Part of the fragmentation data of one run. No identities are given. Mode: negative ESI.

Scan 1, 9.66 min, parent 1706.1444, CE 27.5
885.5486(1.00)
283.2642(0.29)
303.2322(0.18)
419.2599(0.18)
581.3115(0.17)
241.0117(0.17)
597.7095(0.08)
327.1366(0.08)
174.1732(0.08)
282.1579(0.07)
204.7246(0.07)
123.9267(0.05)
126.4971(0.05)

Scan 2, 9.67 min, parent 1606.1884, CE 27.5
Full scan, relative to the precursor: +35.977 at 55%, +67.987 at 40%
288.2923(1.00)
1235.5901(0.78)
305.2484(0.74)
393.9916(0.59)
241.8311(0.49)
134.0637(0.41)
168.0706(0.38)
176.0039(0.37)

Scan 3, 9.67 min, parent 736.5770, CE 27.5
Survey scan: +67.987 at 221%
287.2865(1.00)
91.9772(0.75)
241.2181(0.35)
91.9709(0.14)
508.9107(0.09)
255.2343(0.09)
182.9487(0.08)
144.1774(0.08)
498.4302(0.08)
317.0825(0.07)
98.9047(0.06)
66.0955(0.06)
98.0004(0.06)
80.0859(0.06)

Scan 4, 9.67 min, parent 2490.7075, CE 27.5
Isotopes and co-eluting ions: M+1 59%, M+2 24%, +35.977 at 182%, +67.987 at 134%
885.5496(1.00)
886.5563(0.31)
303.2325(0.25)
1148.8733(0.19)
953.2490(0.18)
283.2648(0.17)
241.0130(0.16)
754.8491(0.14)
306.0892(0.14)
378.1028(0.13)
219.1375(0.11)

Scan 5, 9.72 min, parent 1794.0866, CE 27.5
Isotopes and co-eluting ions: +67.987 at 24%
885.5504(1.00)
886.5521(0.56)
283.2638(0.30)
241.0120(0.30)
303.2336(0.26)
581.3079(0.17)
419.2556(0.10)
1509.7141(0.08)
223.0020(0.08)
503.0510(0.07)
579.7899(0.06)
432.6399(0.05)
219.8568(0.05)
297.0383(0.05)
259.0215(0.05)
282.6892(0.05)
171.7226(0.04)
164.6806(0.04)
142.5359(0.04)
130.8469(0.03)

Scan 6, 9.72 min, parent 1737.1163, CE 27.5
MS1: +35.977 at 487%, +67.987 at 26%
885.5501(1.00)
886.5591(0.49)
241.0126(0.22)
303.2338(0.20)
283.2643(0.19)
419.2563(0.09)
223.0020(0.08)
599.3180(0.08)
914.0156(0.07)
675.5434(0.07)
823.9840(0.07)
321.9958(0.06)
522.3074(0.06)
152.9968(0.06)
224.7467(0.06)
345.4356(0.05)
141.2239(0.04)
160.8327(0.04)
131.5400(0.04)
119.8662(0.03)

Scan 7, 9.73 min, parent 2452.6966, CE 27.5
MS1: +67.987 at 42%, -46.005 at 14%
885.5549(1.00)
886.5532(0.30)
303.2340(0.23)
241.0126(0.22)
955.7910(0.20)
983.2565(0.19)
1293.0563(0.18)
955.9924(0.18)
934.6305(0.18)
283.2652(0.17)
1030.6161(0.17)
743.6068(0.16)
334.3452(0.16)
543.8976(0.16)
467.3513(0.15)
284.4005(0.12)
300.3429(0.12)
294.2329(0.11)

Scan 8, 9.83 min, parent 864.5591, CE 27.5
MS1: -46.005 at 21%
91.9738(1.00)
864.5617(0.65)
283.2642(0.37)
279.2328(0.32)
280.2348(0.27)
284.2682(0.26)
241.0134(0.24)
152.9969(0.19)
281.2411(0.18)
243.0160(0.17)
242.0145(0.16)
640.9944(0.14)
617.9540(0.14)
746.9609(0.14)
420.2633(0.14)
672.2429(0.14)
737.5698(0.13)
124.8426(0.12)
697.3483(0.12)
75.9761(0.11)

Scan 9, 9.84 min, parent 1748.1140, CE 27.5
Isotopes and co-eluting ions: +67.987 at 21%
885.5532(1.00)
241.0123(0.50)
886.5513(0.49)
1255.8226(0.38)
412.2196(0.37)
861.5533(0.34)
362.9888(0.28)
438.5879(0.28)
444.2083(0.28)
412.2715(0.27)
151.6933(0.20)
144.3706(0.19)

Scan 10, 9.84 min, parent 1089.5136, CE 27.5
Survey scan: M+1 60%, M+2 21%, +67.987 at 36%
885.5501(1.00)
91.9729(0.81)
91.9791(0.56)
949.7502(0.41)
581.3030(0.32)
213.8952(0.31)
357.3409(0.26)
81.9020(0.23)

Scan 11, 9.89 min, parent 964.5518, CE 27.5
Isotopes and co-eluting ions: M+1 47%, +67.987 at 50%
112.9872(1.00)
91.9759(0.34)
393.8983(0.08)
131.1514(0.07)
90.1186(0.07)
75.9498(0.06)

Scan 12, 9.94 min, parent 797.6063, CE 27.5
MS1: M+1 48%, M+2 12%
288.2927(1.00)
241.2178(0.32)
737.5845(0.06)
466.2953(0.05)
168.0435(0.03)
91.9765(0.03)
287.2868(0.02)
224.0701(0.01)

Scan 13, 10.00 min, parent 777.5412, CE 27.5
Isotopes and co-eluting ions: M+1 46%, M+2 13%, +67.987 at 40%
288.2925(1.00)
241.2184(0.32)
91.9762(0.13)
709.5537(0.07)
653.8578(0.04)
707.6045(0.04)
246.0146(0.04)
204.9858(0.04)
193.9884(0.04)
176.8435(0.03)

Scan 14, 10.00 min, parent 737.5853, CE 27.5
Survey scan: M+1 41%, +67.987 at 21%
288.2925(1.00)
241.2171(0.38)
91.9767(0.25)
390.6936(0.06)
579.7994(0.06)
711.5840(0.06)
184.2267(0.05)

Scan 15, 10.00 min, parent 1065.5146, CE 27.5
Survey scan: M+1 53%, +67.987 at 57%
861.5507(1.00)
91.9730(0.44)
241.0122(0.21)
91.9791(0.20)
279.2335(0.18)
419.2565(0.17)
766.9365(0.13)
262.9949(0.12)
457.9619(0.12)
226.8916(0.11)
113.8701(0.11)
216.2260(0.11)
228.9445(0.11)
87.9254(0.11)

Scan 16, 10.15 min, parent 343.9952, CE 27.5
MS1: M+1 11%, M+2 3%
300.0056(1.00)
91.9755(0.72)
256.0156(0.68)
343.9967(0.66)
233.9229(0.35)
60.0786(0.34)
83.9896(0.29)
67.0403(0.29)
58.0015(0.26)

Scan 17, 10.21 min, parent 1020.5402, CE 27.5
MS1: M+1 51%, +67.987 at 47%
112.9871(1.00)
91.9737(0.24)
463.8749(0.07)
569.5118(0.07)
140.1059(0.07)
659.8843(0.07)
223.1292(0.06)
457.2868(0.06)
506.6133(0.06)
367.9680(0.06)
738.9605(0.06)
385.6747(0.06)
512.6066(0.05)

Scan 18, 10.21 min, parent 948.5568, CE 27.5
112.9872(1.00)
473.3987(0.53)
474.4029(0.41)
91.9728(0.28)
91.9789(0.13)
526.7164(0.10)
530.1292(0.08)
443.2137(0.08)
612.2891(0.08)
701.7479(0.08)

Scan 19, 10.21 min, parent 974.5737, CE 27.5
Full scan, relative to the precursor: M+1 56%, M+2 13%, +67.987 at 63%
112.9871(1.00)
375.2180(0.16)
521.2678(0.14)
91.9771(0.13)

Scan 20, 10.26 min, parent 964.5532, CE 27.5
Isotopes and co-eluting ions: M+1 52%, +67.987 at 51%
112.9871(1.00)
91.9761(0.57)
814.6554(0.15)
724.2265(0.15)
898.5159(0.13)
343.0237(0.11)
294.0529(0.11)

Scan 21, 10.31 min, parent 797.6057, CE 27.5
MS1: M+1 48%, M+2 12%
288.2926(1.00)
241.2176(0.25)
91.9772(0.19)
737.5821(0.07)
168.0441(0.05)
182.0641(0.05)
120.9044(0.05)
173.9862(0.04)

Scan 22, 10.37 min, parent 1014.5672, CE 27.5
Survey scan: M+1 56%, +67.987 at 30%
112.9871(1.00)
91.9772(0.12)
689.9654(0.04)
180.9745(0.04)
640.1808(0.03)
943.4849(0.03)
253.0692(0.03)
552.2700(0.03)
264.7894(0.03)

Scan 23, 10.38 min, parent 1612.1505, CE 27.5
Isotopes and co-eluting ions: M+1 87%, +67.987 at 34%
255.2330(1.00)
327.2340(0.58)
718.5448(0.23)
283.2660(0.23)
283.2398(0.18)
818.5742(0.17)
716.5854(0.13)
508.3432(0.12)
783.9777(0.11)
518.2538(0.11)
168.0437(0.11)
422.2120(0.10)
1273.4805(0.10)
307.9136(0.08)
385.7393(0.08)
259.9640(0.08)
228.8083(0.07)
175.3443(0.07)
159.7453(0.05)
133.0186(0.05)
112.2254(0.04)

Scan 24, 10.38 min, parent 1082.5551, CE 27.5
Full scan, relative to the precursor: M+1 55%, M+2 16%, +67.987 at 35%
112.9870(1.00)
91.9734(0.20)
180.9741(0.12)
1044.9811(0.08)
221.1492(0.07)
310.3833(0.07)

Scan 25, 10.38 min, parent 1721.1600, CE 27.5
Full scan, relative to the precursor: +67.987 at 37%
887.5676(1.00)
888.5743(0.80)
305.2494(0.42)
241.0132(0.32)
283.2641(0.27)
419.2603(0.22)
581.3138(0.21)
894.6262(0.20)
368.1912(0.19)
969.1210(0.18)
635.7481(0.18)
314.8007(0.17)
444.6787(0.16)
223.0031(0.16)
251.4677(0.16)
205.9447(0.12)
181.8248(0.12)
178.1130(0.12)
129.7314(0.10)

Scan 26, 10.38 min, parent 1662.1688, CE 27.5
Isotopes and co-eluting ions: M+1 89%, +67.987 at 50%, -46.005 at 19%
1101.5095(1.00)
327.2331(0.98)
218.1137(0.73)
231.8899(0.63)
166.2630(0.63)
150.8646(0.58)
139.4612(0.55)
139.6967(0.52)
140.4753(0.49)

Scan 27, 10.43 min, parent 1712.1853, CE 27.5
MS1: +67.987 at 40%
327.2333(1.00)
283.2681(0.69)
818.5697(0.40)
283.2414(0.26)
819.5775(0.25)
508.3399(0.18)
328.2372(0.17)
284.2682(0.15)
284.2429(0.07)
229.1965(0.06)
757.5042(0.05)
954.5548(0.05)
327.1736(0.05)
506.6935(0.05)
918.2283(0.05)
711.2601(0.05)
224.0696(0.05)
512.4729(0.04)
509.3517(0.04)
196.9036(0.04)
205.7642(0.04)
242.8352(0.03)
168.0438(0.03)

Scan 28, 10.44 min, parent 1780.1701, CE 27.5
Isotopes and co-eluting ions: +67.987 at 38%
327.2340(1.00)
434.2715(0.88)
1099.1311(0.86)
391.2053(0.81)
368.7346(0.66)
251.8052(0.59)

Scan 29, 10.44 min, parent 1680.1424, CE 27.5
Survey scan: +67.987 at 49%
843.8447(1.00)
1176.1992(0.96)
789.9889(0.90)
918.6478(0.89)
255.2335(0.81)
351.2630(0.80)
172.6860(0.65)
159.3284(0.52)
129.6063(0.45)
123.9137(0.44)

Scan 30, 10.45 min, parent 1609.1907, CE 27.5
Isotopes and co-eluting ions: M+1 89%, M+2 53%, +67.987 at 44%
715.5760(1.00)
168.0439(0.09)
1333.6255(0.06)
245.2231(0.06)
264.4750(0.05)
118.6636(0.05)
214.4307(0.04)
215.0997(0.04)
131.2213(0.03)

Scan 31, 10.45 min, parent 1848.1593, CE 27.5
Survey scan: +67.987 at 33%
1606.3057(1.00)
1168.8157(0.91)
229.8662(0.63)
230.1107(0.59)
198.9123(0.58)
189.3180(0.58)
193.1755(0.53)
127.9395(0.46)
129.6683(0.44)

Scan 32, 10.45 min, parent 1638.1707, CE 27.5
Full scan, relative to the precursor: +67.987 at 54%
281.2492(1.00)
255.2336(0.52)
283.2643(0.43)
327.2331(0.42)
819.5771(0.31)
282.2524(0.29)
744.5569(0.26)
818.5670(0.20)
328.2369(0.19)
745.5613(0.19)
711.7992(0.13)
482.5868(0.12)
208.4167(0.10)
180.6534(0.09)
163.7465(0.08)
171.9820(0.08)

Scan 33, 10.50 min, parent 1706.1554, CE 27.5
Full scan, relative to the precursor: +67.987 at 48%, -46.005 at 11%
893.1504(1.00)
605.9717(0.91)
382.5450(0.89)
241.5536(0.84)
198.4057(0.70)
385.3669(0.68)
196.3092(0.67)
155.0322(0.55)
147.0638(0.51)

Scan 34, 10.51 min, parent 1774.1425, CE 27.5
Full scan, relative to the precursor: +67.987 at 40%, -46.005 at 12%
848.1876(1.00)
531.3904(0.79)
301.7916(0.72)
387.3926(0.70)
227.7959(0.70)
183.4850(0.63)
218.6775(0.62)
134.2878(0.44)

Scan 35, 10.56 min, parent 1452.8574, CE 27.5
1452.8536(1.00)
306.0836(0.58)
989.7061(0.47)
158.0760(0.47)
595.2222(0.46)
1337.8877(0.46)
907.2111(0.46)
689.4783(0.45)
683.0514(0.40)
113.0517(0.37)
113.0658(0.33)

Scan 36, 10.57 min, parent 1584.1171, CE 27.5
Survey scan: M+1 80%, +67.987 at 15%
303.2332(1.00)
283.2642(0.29)
824.5479(0.25)
282.0523(0.14)
307.9047(0.12)
173.2706(0.10)
177.1602(0.10)
158.7443(0.09)
126.4864(0.08)

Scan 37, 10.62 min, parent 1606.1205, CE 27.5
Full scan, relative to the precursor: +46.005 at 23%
1236.2179(1.00)
1205.6531(0.83)
285.4964(0.51)
112.9866(0.48)
172.5720(0.48)
171.1906(0.46)
171.4974(0.44)
202.3160(0.43)
169.3927(0.43)
158.0297(0.41)
120.1478(0.39)

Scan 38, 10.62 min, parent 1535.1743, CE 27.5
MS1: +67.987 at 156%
715.5715(1.00)
945.9117(0.23)
206.3220(0.23)
233.7233(0.22)
210.5643(0.22)
241.3418(0.22)

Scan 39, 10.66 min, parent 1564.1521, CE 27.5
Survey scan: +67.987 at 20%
281.2487(1.00)
744.5558(0.38)
255.2333(0.33)
480.3101(0.07)
168.0437(0.02)
224.0700(0.02)
462.3010(0.01)

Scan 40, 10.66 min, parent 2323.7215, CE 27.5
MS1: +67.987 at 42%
281.2489(1.00)
744.5561(0.50)
255.2333(0.37)
745.5623(0.12)
282.2515(0.07)
480.3090(0.07)
256.2368(0.02)
744.4227(0.02)
575.1895(0.02)
2011.7881(0.02)
1393.9917(0.01)
506.3268(0.01)
2073.4290(0.01)
224.0698(0.01)
996.6478(0.01)
455.8268(0.01)
255.2058(0.01)
258.3422(0.01)

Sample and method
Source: Mus musculus
MS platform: Thermo Q Exactive Orbitrap
Study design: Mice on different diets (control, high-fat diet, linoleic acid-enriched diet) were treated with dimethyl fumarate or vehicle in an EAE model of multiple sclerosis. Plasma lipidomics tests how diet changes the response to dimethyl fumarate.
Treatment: vehicle
Material: blood plasma
Medium: control diet
Sample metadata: chromatography: Reversed phase; Thermo Acclaim C30 (150 x 2.1mm,3um); diet: ctrl
Title: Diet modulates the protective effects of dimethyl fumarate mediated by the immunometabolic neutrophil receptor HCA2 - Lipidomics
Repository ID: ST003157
